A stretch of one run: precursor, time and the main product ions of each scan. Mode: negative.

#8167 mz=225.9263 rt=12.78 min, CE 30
61.9870 100
225.9265 62

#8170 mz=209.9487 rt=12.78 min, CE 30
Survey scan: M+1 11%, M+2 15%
61.9870 100
209.9488 68

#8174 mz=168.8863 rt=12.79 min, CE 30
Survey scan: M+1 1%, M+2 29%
61.9871 10
122.8931 100

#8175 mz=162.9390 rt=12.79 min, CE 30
61.9870 100
116.9194 2

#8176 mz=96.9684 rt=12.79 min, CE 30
78.9578 100
79.9560 4
96.9682 14

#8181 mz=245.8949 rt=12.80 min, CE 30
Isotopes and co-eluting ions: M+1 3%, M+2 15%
61.9871 100
199.9014 43
245.8948 43

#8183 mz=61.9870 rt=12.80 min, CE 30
61.9870 100

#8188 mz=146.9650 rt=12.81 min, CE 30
61.9870 100

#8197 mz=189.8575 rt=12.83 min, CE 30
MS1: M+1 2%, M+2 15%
61.9870 16
143.8642 100
161.8749 48
189.8577 14

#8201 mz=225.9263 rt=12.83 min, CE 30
61.9870 100
225.9264 60

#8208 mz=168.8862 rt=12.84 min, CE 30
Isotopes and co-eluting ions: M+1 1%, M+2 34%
61.9871 9
122.8931 100

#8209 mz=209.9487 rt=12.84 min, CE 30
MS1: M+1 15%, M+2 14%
61.9870 100
209.9487 80

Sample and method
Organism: Arabidopsis thaliana
Acquired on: Thermo Q Exactive HF hybrid Orbitrap
Material: plant tissue
Method: HILIC amide, negative mode
Dataset: Arabidopsis Nit1 knockout metabolomics
